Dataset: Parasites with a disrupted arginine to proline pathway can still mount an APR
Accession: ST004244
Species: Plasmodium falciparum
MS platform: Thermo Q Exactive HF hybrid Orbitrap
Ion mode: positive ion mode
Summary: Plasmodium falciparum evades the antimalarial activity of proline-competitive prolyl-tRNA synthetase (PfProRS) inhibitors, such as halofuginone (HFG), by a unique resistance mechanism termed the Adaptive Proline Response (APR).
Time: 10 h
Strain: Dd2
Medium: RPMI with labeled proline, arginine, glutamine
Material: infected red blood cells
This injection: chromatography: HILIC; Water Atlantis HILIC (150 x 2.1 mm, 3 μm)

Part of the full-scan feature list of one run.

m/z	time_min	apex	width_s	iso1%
146.165	7.26	1.0e6	3	-
130.159	7.26	4.8e5	2	-
74.096	7.27	3.5e6	1	-
666.432	7.27	1.1e6	4	36
672.420	7.27	1.0e6	7	34
318.166	7.27	4.7e5	23	-
150.058	7.27	4.4e5	4	-
100.075	7.28	2.4e6	1	-
158.027	7.28	1.6e6	9	-
216.085	7.28	8.3e5	2	-
141.000	7.28	5.3e5	3	-
118.065	7.28	5.2e5	2	-
231.116	7.28	4.1e5	37	-
197.173	7.28	4.1e5	5	-
731.604	7.29	2.7e6	5	47
102.128	7.29	4.8e5	22	-
163.133	7.29	4.5e5	20	-
130.159	7.29	4.5e5	2	-
144.982	7.29	4.0e5	3	-
198.185	7.29	3.5e6	3	-
705.588	7.29	1.6e6	4	42
729.588	7.29	1.2e6	4	47
187.225	7.29	8.4e5	2	-
753.585	7.29	3.8e5	5	-
132.102	7.30	2.9e6	3	6
86.096	7.30	1.4e6	2	7
260.123	7.31	7.3e5	2	-
100.075	7.32	2.2e6	3	-
118.065	7.32	5.3e5	9	-
216.085	7.32	8.5e5	5	-
141.000	7.32	5.0e5	3	-
196.169	7.33	2.7e6	3	-
260.123	7.33	9.0e5	3	11
717.588	7.33	6.6e5	5	-
184.073	7.33	1.8e6	2	-
132.102	7.34	2.9e6	5	-
78.173	7.34	8.3e5	2	-
197.173	7.34	3.9e5	4	7
184.073	7.35	2.7e6	1	6
86.096	7.35	7.6e5	2	-
78.174	7.36	8.3e5	3	-
78.285	7.36	5.8e5	3	-
175.891	7.36	3.7e5	3	11
78.285	7.36	3.6e5	3	-
198.185	7.36	3.5e6	5	-
701.557	7.36	2.6e6	3	43
636.422	7.36	2.3e6	3	38
78.173	7.36	1.3e6	3	-
658.404	7.36	6.3e5	3	31
726.056	7.36	5.6e5	3	22
130.159	7.36	4.1e5	4	-
144.982	7.36	3.5e5	5	-
196.169	7.37	2.7e6	5	-
86.096	7.38	9.4e5	2	-
104.107	7.38	7.8e5	1	5
226.951	7.38	2.1e6	1	-
216.085	7.38	8.4e5	4	-
141.000	7.38	5.2e5	4	-
100.075	7.39	2.2e6	1	-
689.557	7.39	1.2e6	3	41
104.107	7.39	8.4e5	2	5
124.087	7.39	6.7e5	2	-
187.225	7.40	8.3e5	5	-
146.165	7.40	8.2e5	4	-
227.954	7.40	5.3e5	1	-
74.096	7.40	2.0e6	2	-
100.075	7.40	2.0e6	2	-
124.087	7.40	6.2e5	2	-
247.143	7.41	5.5e5	3	15
793.542	7.41	1.1e6	4	47
711.539	7.41	8.7e5	3	45
675.541	7.41	4.5e5	3	43
228.955	7.42	1.5e6	1	-
723.539	7.42	7.8e5	6	53
236.071	7.42	1.8e6	1	-
697.523	7.43	1.2e6	3	53
269.125	7.43	8.1e5	3	17
765.509	7.43	3.8e5	4	61
158.960	7.44	5.4e5	3	-
737.357	7.47	1.3e6	4	-
668.868	7.47	2.1e6	7	17
91.980	7.47	1.6e6	6	-
703.363	7.47	1.3e6	4	-
70.540	7.47	6.7e5	7	-
107.727	7.47	6.5e5	8	-
132.003	7.47	6.5e5	6	-
90.730	7.47	6.4e5	7	-
185.115	7.47	6.1e5	13	-
78.094	7.47	5.7e5	7	-
107.728	7.47	5.1e5	7	-
85.648	7.47	4.6e5	6	-
70.541	7.47	4.4e5	7	-
124.723	7.47	4.1e5	7	-
771.350	7.48	1.1e6	6	-
90.731	7.48	4.4e5	7	-
572.331	7.48	4.3e5	4	-
237.074	7.49	5.5e5	6	-
92.981	7.49	6.2e5	8	-
304.058	7.49	4.2e5	4	-
218.151	7.49	3.6e5	7	-
737.858	7.50	6.5e5	6	-
669.370	7.50	6.0e5	4	-
772.853	7.50	6.1e5	7	-
362.920	7.51	1.1e6	3	-
158.960	7.51	7.8e5	7	-
430.896	7.51	5.3e5	6	-
74.096	7.55	1.2e6	3	-
158.027	7.56	1.5e6	3	-
102.128	7.58	5.8e5	11	-
196.169	7.59	1.9e6	2	-
126.136	7.60	1.8e6	1	-
170.100	7.60	1.8e6	1	5
198.185	7.60	2.5e6	3	-
164.930	7.61	7.9e5	2	-
216.922	7.62	7.6e5	15	-
162.050	7.62	6.0e5	3	-
660.419	7.62	4.5e5	4	27
118.123	7.62	6.6e5	9	7
442.049	7.62	4.2e5	3	11
510.036	7.62	3.7e5	3	15
80.131	7.62	3.1e6	2	-
236.071	7.62	1.2e6	2	-
118.086	7.62	5.5e5	5	9
238.087	7.62	5.0e5	4	14
72.081	7.62	3.6e5	5	-
80.131	7.63	3.3e6	2	-
74.096	7.63	2.4e6	2	-
100.075	7.63	2.2e6	7	-
80.131	7.64	3.1e6	3	5
118.065	7.64	5.6e5	12	-
458.860	7.65	1.3e6	8	-
730.809	7.65	6.0e5	3	-
306.074	7.65	2.3e6	5	10
594.835	7.65	1.1e6	3	8
662.822	7.65	6.9e5	3	-
74.096	7.66	2.8e6	1	-
436.878	7.66	2.3e6	8	-
124.937	7.66	1.2e6	2	-
572.853	7.66	3.7e5	3	-
158.027	7.66	1.8e6	4	-
526.848	7.66	1.4e6	4	7
236.071	7.66	1.3e6	6	-
141.000	7.66	6.4e5	8	10
390.873	7.66	2.1e6	7	4
504.866	7.66	1.3e6	7	7
646.806	7.67	5.9e5	5	-
100.075	7.67	2.3e6	1	-
368.891	7.67	1.9e6	8	4
278.922	7.67	8.3e5	8	-
728.406	7.67	3.5e5	5	-
352.875	7.68	3.2e6	6	3
306.870	7.68	3.0e6	6	-
442.844	7.68	2.5e6	7	-
186.912	7.68	1.9e6	8	-
124.937	7.68	1.9e6	2	-
426.828	7.68	1.5e6	6	-
510.832	7.68	1.4e6	7	-
578.819	7.68	8.4e5	7	-
516.798	7.68	8.3e5	6	-
244.896	7.68	7.5e5	6	-
494.816	7.68	7.0e5	6	-
448.810	7.68	5.8e5	6	-
584.785	7.68	5.1e5	6	-
330.893	7.68	4.6e5	6	-
199.188	7.68	4.2e5	9	-
328.851	7.68	4.0e5	6	-
546.788	7.68	3.9e5	6	-
652.772	7.68	3.8e5	6	-
158.027	7.69	1.9e6	2	-
442.259	7.69	3.5e5	6	-
382.864	7.70	3.0e6	6	-
404.846	7.70	2.2e6	6	-
124.937	7.70	1.7e6	2	-
194.115	7.70	1.1e6	5	12
502.824	7.70	6.3e5	5	-
684.343	7.70	6.2e5	4	35
616.356	7.70	6.1e5	4	30
524.806	7.70	4.8e5	5	-
240.924	7.70	4.0e5	6	-
140.068	7.70	4.0e5	7	-
793.542	7.70	3.8e5	7	-
420.862	7.70	3.7e5	6	-
166.934	7.71	3.5e5	7	-
102.128	7.72	5.3e5	10	-
124.937	7.73	1.4e6	2	-
91.057	7.73	8.1e5	1	-
90.073	7.73	5.8e5	1	-
130.159	7.73	5.2e5	19	-
148.034	7.74	7.3e5	1	9
144.982	7.74	5.6e5	11	-
288.289	7.74	4.8e5	28	-
74.096	7.74	3.2e6	9	-
152.048	7.74	1.5e6	3	-
196.169	7.75	2.5e6	19	-
152.048	7.75	1.6e6	1	-
288.022	7.75	1.1e6	3	-
86.060	7.75	8.3e5	2	5
284.008	7.75	8.1e5	2	7
126.136	7.75	7.7e5	5	-
544.337	7.75	7.6e5	3	27
